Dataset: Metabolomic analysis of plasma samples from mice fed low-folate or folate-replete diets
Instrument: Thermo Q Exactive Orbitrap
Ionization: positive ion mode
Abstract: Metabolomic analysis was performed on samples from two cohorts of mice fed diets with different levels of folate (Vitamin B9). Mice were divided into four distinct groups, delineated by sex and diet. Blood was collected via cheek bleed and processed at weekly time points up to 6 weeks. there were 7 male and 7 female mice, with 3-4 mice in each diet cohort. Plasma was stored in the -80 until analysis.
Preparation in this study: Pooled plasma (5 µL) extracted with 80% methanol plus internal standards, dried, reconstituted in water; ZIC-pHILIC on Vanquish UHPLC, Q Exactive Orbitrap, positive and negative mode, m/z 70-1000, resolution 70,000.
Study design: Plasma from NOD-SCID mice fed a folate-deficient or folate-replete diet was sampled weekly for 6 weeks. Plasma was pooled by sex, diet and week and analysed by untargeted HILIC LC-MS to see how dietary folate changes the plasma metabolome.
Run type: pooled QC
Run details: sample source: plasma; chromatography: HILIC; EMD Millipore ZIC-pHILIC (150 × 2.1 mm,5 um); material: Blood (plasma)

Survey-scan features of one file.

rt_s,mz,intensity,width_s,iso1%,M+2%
14,114.091,8.4e5,5,-,-
14,103.087,4.1e5,5,-,-
16,89.060,9.9e5,10,-,-
18,212.174,1.1e5,9,-,-
20,89.060,9.3e5,10,-,-
25,103.087,4.6e5,7,-,-
27,114.091,8.5e5,13,-,-
27,115.123,1.8e5,7,-,-
28,212.177,1.4e5,13,-,-
30,89.060,9.0e5,12,-,-
30,212.015,1.3e5,15,-,-
35,95.060,8.8e5,5,-,-
35,212.178,1.3e5,6,-,-
36,238.199,1.1e5,77,-,-
39,95.060,9.5e5,10,-,-
39,89.060,8.5e5,6,-,-
39,103.087,8.3e5,5,-,-
39,87.092,3.0e5,9,-,-
39,151.098,2.8e5,7,-,-
39,128.118,2.4e5,6,-,-
39,111.092,2.2e5,5,-,-
39,153.113,1.9e5,5,-,-
39,138.103,1.5e5,5,-,-
39,212.012,1.3e5,18,-,-
45,89.060,9.3e5,11,-,-
48,95.060,9.8e5,19,-,-
48,119.081,1.2e5,5,-,-
50,104.071,5.2e5,33,7,-
51,89.060,7.9e5,6,-,-
54,114.091,7.2e5,12,-,-
54,212.012,1.1e5,9,-,-
57,126.103,9.0e5,46,8,-
57,103.087,6.2e5,4,-,-
57,151.098,3.6e5,5,-,-
57,153.114,3.4e5,10,-,-
57,87.092,2.9e5,5,-,-
57,111.092,2.5e5,7,-,-
57,172.072,1.9e5,6,-,-
57,138.103,1.5e5,5,-,-
57,178.109,1.0e5,7,-,-
67,212.177,1.5e5,48,-,-
68,95.060,9.4e5,33,-,-
69,89.060,1.0e6,23,-,-
69,114.091,7.5e5,16,-,-
74,103.955,3.6e5,97,-,-
76,233.915,7.4e5,85,-,-
76,237.911,1.6e5,85,-,-
76,212.081,1.4e5,25,-,-
79,151.098,2.4e5,6,-,-
79,153.113,1.3e5,5,-,-
84,89.060,8.6e5,7,-,-
85,172.072,1.6e5,8,-,-
86,145.986,2.7e5,93,-,-
91,625.517,4.7e5,7,-,-
91,212.087,3.9e5,13,-,-
91,576.498,3.9e5,7,-,-
91,601.519,3.0e5,8,-,-
91,574.482,2.2e5,6,-,-
92,599.503,8.1e5,8,51,-
92,752.559,7.2e5,16,49,-
92,643.468,6.2e5,9,81,-
92,876.557,5.3e5,8,65,-
92,766.535,4.6e5,15,54,-
92,575.504,3.7e5,12,-,-
92,603.534,3.1e5,9,-,-
92,658.291,2.7e5,7,-,-
92,98.373,2.3e5,8,-,-
92,880.583,2.2e5,7,-,-
92,92.619,2.2e5,14,-,-
92,561.486,1.9e5,8,-,-
92,578.514,1.7e5,6,-,-
92,559.471,1.7e5,7,-,-
92,852.555,1.7e5,5,-,-
93,764.519,9.6e5,13,-,-
93,723.539,8.0e5,7,77,-
93,520.395,7.4e5,8,24,-
93,674.285,6.2e5,9,-,-
93,672.488,4.7e5,9,103,-
93,701.509,4.3e5,8,96,-
93,634.539,4.1e5,16,-,-
93,614.446,3.9e5,14,67,-
93,731.031,3.7e5,8,132,-
93,782.084,3.7e5,6,-,-
93,878.568,3.7e5,9,-,-
93,859.531,3.3e5,8,-,-
93,817.591,2.3e5,8,-,-
93,100.265,2.3e5,6,-,-
93,98.485,1.5e5,6,-,-
94,84.394,9.3e5,6,-,-
94,856.578,7.8e5,14,-,-
94,87.397,5.4e5,15,-,-
94,92.620,3.1e5,14,-,-
94,637.304,2.4e5,5,-,-
94,90.289,2.2e5,10,-,-
96,694.518,1.0e6,9,94,-
96,430.380,7.2e5,15,37,-
96,778.535,4.9e5,8,-,-
96,86.727,4.6e5,9,-,-
96,654.331,4.6e5,9,-,-
96,491.374,4.5e5,10,63,-
96,740.521,4.2e5,16,62,-
96,84.060,3.8e5,8,-,-
96,87.173,3.5e5,15,-,-
96,556.405,3.0e5,6,-,-
96,748.525,3.0e5,13,-,-
96,585.426,2.9e5,8,78,-
96,673.492,2.8e5,7,-,-
96,672.270,2.2e5,7,-,-
96,759.134,2.2e5,7,-,-
96,92.284,2.0e5,9,-,-
97,730.536,9.6e5,14,51,-
97,828.550,6.5e5,16,-,-
97,92.508,6.4e5,12,-,-
97,89.953,6.4e5,14,-,-
97,821.586,6.4e5,21,-,-
97,792.551,6.1e5,15,-,-
97,742.573,4.7e5,20,-,-
97,765.524,3.9e5,15,-,-
97,452.394,3.5e5,12,-,-
97,223.063,3.5e5,14,-,-
97,526.431,3.4e5,14,-,-
97,610.182,3.4e5,9,-,-
97,556.441,3.1e5,10,-,-
97,189.892,2.2e5,7,-,-
97,84.172,2.0e5,8,-,-
97,89.394,1.9e5,6,-,-
98,768.550,9.8e5,13,34,-
98,89.728,6.6e5,18,-,-
98,684.200,5.8e5,13,-,-
98,794.567,5.7e5,22,-,-
98,371.101,5.0e5,8,-,-
98,466.410,5.0e5,9,-,-
98,520.897,4.6e5,8,-,-
98,468.368,4.5e5,15,-,-
98,468.389,4.4e5,17,-,-
98,496.420,4.2e5,13,-,-
98,86.727,4.1e5,13,-,-
98,554.462,4.1e5,8,-,-
98,598.489,4.0e5,12,-,-
98,510.437,4.0e5,11,-,-
98,511.225,3.6e5,13,-,-
98,336.326,3.2e5,8,-,-
98,429.372,3.2e5,15,-,-
98,78.174,2.2e5,8,-,-
98,341.244,2.0e5,10,-,-
99,746.567,9.5e5,20,39,-
99,818.603,8.3e5,9,-,-
99,92.844,6.7e5,21,-,-
99,858.596,5.9e5,13,46,-
99,820.619,5.9e5,14,-,-
99,759.627,5.5e5,14,-,-
99,355.284,4.4e5,11,-,-
99,862.627,4.2e5,16,-,-
99,189.641,4.1e5,20,-,-
99,438.378,4.0e5,20,-,-
99,758.014,3.5e5,15,-,-
99,512.415,3.5e5,13,-,-
99,284.294,3.5e5,18,-,-
99,87.622,3.3e5,18,-,-
99,394.352,2.7e5,9,-,-
99,195.641,1.8e5,9,-,-
100,265.252,1.0e6,15,-,-
100,770.566,1.0e6,13,65,-
100,315.174,9.0e5,15,-,-
100,338.341,7.8e5,15,-,-
100,312.326,7.0e5,16,-,-
100,117.070,6.8e5,13,-,-
100,90.064,5.7e5,18,-,-
100,790.573,4.6e5,17,-,-
100,540.447,4.5e5,13,-,-
100,482.405,4.4e5,16,-,-
100,372.310,4.2e5,6,-,-
100,743.576,3.9e5,16,-,-
100,791.575,3.7e5,8,-,-
100,247.242,2.8e5,8,-,-
100,829.554,2.7e5,15,-,-
100,86.839,2.1e5,14,-,-
101,245.226,8.6e5,13,-,-
101,744.588,7.6e5,16,59,-
101,299.258,6.6e5,11,-,-
101,860.611,6.4e5,13,-,-
101,421.317,6.2e5,14,-,-
101,561.535,6.1e5,10,-,-
101,512.986,5.1e5,11,-,-
101,672.408,4.3e5,10,-,-
101,90.176,3.9e5,25,-,-
101,84.618,3.8e5,16,-,-
101,424.363,3.7e5,16,-,-
101,527.995,3.6e5,11,-,-
101,736.574,3.4e5,13,-,-
101,84.731,3.4e5,10,-,-
101,754.536,3.4e5,14,-,-
101,337.273,3.1e5,21,-,-
101,380.337,3.0e5,5,-,-
101,674.437,2.8e5,9,-,-
101,196.648,2.3e5,9,-,-
101,78.174,2.2e5,8,-,-
102,321.242,1.0e6,8,-,-
102,766.572,9.5e5,16,55,-
102,811.665,9.2e5,22,-,-
102,392.254,8.7e5,10,-,-
102,303.231,8.4e5,9,-,-
102,678.468,6.2e5,14,-,-
102,264.240,6.0e5,17,-,-
102,822.595,4.4e5,18,-,-
102,747.608,4.3e5,14,-,-
102,84.506,4.0e5,22,-,-
102,387.192,3.8e5,11,-,-
102,140.011,3.7e5,15,-,-
102,821.622,3.5e5,13,-,-
102,486.379,3.5e5,10,-,-
102,87.622,3.3e5,23,-,-
102,738.448,3.1e5,11,-,-
102,92.842,3.0e5,21,-,-
104,453.368,9.8e5,14,-,-
104,563.551,9.4e5,10,45,-
104,798.597,8.4e5,18,-,-
104,769.591,7.6e5,21,51,-
104,702.561,7.5e5,20,-,-
104,90.290,5.6e5,11,-,-
104,746.602,4.7e5,30,-,-
104,573.373,4.6e5,15,-,-
104,824.614,3.9e5,18,-,-
104,466.175,3.6e5,10,-,-
104,92.731,3.5e5,16,-,-
104,90.401,3.2e5,22,-,-
104,316.177,3.0e5,13,-,-
104,793.556,2.9e5,14,-,-
105,346.168,9.6e5,11,-,-
105,329.005,9.4e5,11,-,-
105,267.172,7.9e5,13,-,-
105,299.139,7.9e5,11,-,-
105,281.247,7.3e5,9,-,-
105,796.617,5.3e5,23,-,-
105,785.647,4.7e5,15,-,-
105,608.463,4.2e5,17,-,-
105,775.599,3.6e5,20,-,-
105,731.605,3.3e5,10,-,-
105,329.153,2.3e5,9,-,-
106,295.226,6.6e5,21,-,-
106,650.438,6.1e5,21,55,-
106,539.390,5.9e5,22,-,-
106,98.984,5.1e5,17,-,-
106,161.132,3.8e5,9,-,-
106,257.267,3.5e5,13,-,-
106,207.174,3.5e5,11,-,-
106,135.117,3.1e5,13,-,-
106,179.143,3.0e5,15,-,-
106,253.216,2.5e5,7,-,-
107,572.371,1.0e6,15,-,-
107,171.138,1.0e6,13,-,-
107,566.322,9.5e5,18,-,-
107,327.008,8.6e5,13,-,-
107,527.297,8.6e5,14,-,-
107,277.216,8.0e5,14,-,-
107,424.342,7.5e5,21,-,-
107,816.637,5.3e5,18,-,-
107,296.185,3.9e5,5,-,-
107,87.623,3.8e5,16,-,-
107,84.282,3.8e5,15,-,-
107,119.085,3.8e5,15,-,-
107,287.237,3.7e5,16,-,-
107,420.318,3.3e5,10,-,-
108,536.371,6.2e5,21,-,-
108,415.211,5.5e5,21,-,-
108,249.185,4.8e5,10,-,-
108,369.351,4.6e5,18,-,-
108,791.622,4.3e5,15,-,-
108,689.557,4.3e5,15,-,-
108,622.406,3.8e5,13,-,-
108,158.118,2.7e5,8,-,-
108,142.123,2.6e5,6,-,-
108,128.107,1.9e5,15,-,-
109,229.199,5.0e5,13,-,-
109,672.910,3.5e5,9,-,-
110,480.309,8.4e5,17,-,-
110,506.358,8.3e5,10,-,-
110,184.069,8.1e5,22,-,-
110,503.296,8.0e5,18,-,-
110,189.148,7.3e5,9,-,-
110,270.242,7.1e5,17,-,-
110,297.242,6.6e5,14,-,-
110,211.169,6.3e5,10,-,-
110,265.180,5.0e5,16,-,-
110,86.095,4.2e5,17,-,-
110,205.086,3.8e5,17,-,-
110,90.290,3.2e5,20,-,-
110,233.102,2.8e5,8,-,-
112,158.154,1.1e6,8,-,-
112,314.269,1.0e6,14,-,-
112,478.329,1.0e6,11,-,-
112,312.253,8.4e5,17,-,-
112,520.649,6.5e5,14,-,-
112,92.732,6.2e5,14,-,-
112,308.221,6.2e5,25,-,-
112,496.627,6.1e5,17,-,-
112,276.232,5.6e5,13,-,-
112,309.226,5.2e5,9,-,-
112,123.080,5.0e5,17,-,-
112,628.382,4.8e5,11,-,-
112,261.221,4.6e5,21,-,-
112,192.138,4.3e5,11,-,-
112,342.227,4.2e5,17,-,-
112,221.153,4.0e5,18,-,-
112,101.060,3.9e5,16,-,-
112,113.060,3.7e5,13,-,-
112,480.344,3.5e5,16,-,-
112,606.369,3.3e5,9,-,-
112,242.211,3.0e5,9,-,-
112,277.201,2.7e5,14,-,-
113,310.237,8.8e5,13,-,-
113,398.326,7.4e5,15,-,-
113,97.101,6.5e5,11,-,-
113,239.128,6.2e5,10,-,-
113,268.227,5.7e5,20,-,-
113,214.180,5.1e5,17,-,-
113,427.361,4.9e5,18,-,-
113,71.072,4.8e5,20,-,-
113,652.410,3.9e5,14,-,-
113,166.063,3.9e5,25,-,-
113,71.073,2.8e5,17,-,-
114,400.341,1.1e6,21,-,-
114,508.376,7.8e5,15,-,-
114,80.049,6.2e5,8,-,-
114,520.022,6.0e5,10,-,-
114,540.366,5.4e5,20,-,-
114,299.277,5.3e5,22,-,-
114,292.227,5.3e5,17,-,-
114,316.211,4.3e5,9,-,-
114,133.101,3.7e5,29,-,-
114,87.044,3.3e5,9,-,-
114,82.065,2.6e5,14,-,-
114,167.107,2.6e5,10,-,-
114,139.112,2.0e5,9,-,-
115,254.211,1.0e6,9,-,-
115,496.043,7.0e5,10,-,-
115,281.140,6.9e5,15,-,-
115,502.325,6.5e5,14,-,-
115,330.263,5.7e5,14,-,-
115,193.159,5.6e5,7,-,-
115,181.086,5.1e5,13,-,-
115,101.096,4.6e5,7,-,-
115,87.287,4.1e5,14,-,-
115,285.094,3.7e5,10,-,-
115,241.094,3.6e5,10,-,-
115,371.326,3.2e5,14,-,-
115,200.164,2.9e5,15,-,-
116,255.159,1.0e6,12,-,-
116,813.681,1.0e6,44,51,-
116,149.060,9.1e5,9,-,-
116,163.133,8.5e5,9,-,-
116,608.386,6.3e5,10,-,-
116,650.396,6.0e5,20,-,-
116,104.105,6.0e5,22,-,-
116,272.222,5.7e5,8,-,-
116,590.320,4.7e5,22,-,-
116,326.232,4.5e5,16,-,-
116,123.117,4.3e5,28,-,-
116,252.159,3.4e5,7,-,-
116,831.571,3.2e5,9,-,-
116,224.201,3.0e5,9,-,-
116,175.133,2.8e5,6,-,-
116,212.090,2.6e5,8,-,-
117,332.279,7.0e5,16,-,-
117,252.078,5.2e5,13,-,-
117,104.107,4.9e5,22,-,-
117,197.154,4.5e5,8,-,-
117,115.075,3.4e5,6,-,-
117,150.027,2.8e5,8,-,-
117,604.353,2.7e5,6,-,-
117,130.587,2.3e5,8,-,-
118,239.097,1.1e6,12,-,-
118,186.149,7.3e5,7,-,-
118,992.673,6.9e5,14,-,-
118,483.363,6.8e5,15,-,-
118,328.248,6.7e5,22,-,-
118,124.083,6.0e5,21,-,-
118,344.279,5.1e5,13,-,-
118,151.112,3.8e5,27,-,-
118,401.345,3.0e5,9,-,-
118,220.133,2.7e5,6,-,-
118,152.026,2.7e5,10,-,-
120,372.310,6.8e5,16,-,-
120,167.007,2.4e5,9,-,-
121,216.196,8.8e5,14,-,-
121,483.328,8.1e5,18,-,-
121,166.042,6.9e5,14,-,-
121,368.279,5.5e5,13,-,-
121,184.069,4.2e5,9,-,-
121,237.170,4.0e5,8,-,-
121,513.339,3.1e5,13,-,-
121,371.298,2.9e5,14,-,-
121,182.062,2.6e5,7,-,-
122,166.144,8.3e5,6,-,-
122,179.128,7.6e5,6,-,-
122,163.031,6.9e5,18,-,-
122,189.047,6.7e5,16,-,-
122,155.107,6.0e5,88,-,-
122,115.054,5.6e5,10,-,-
122,240.196,5.3e5,8,-,-
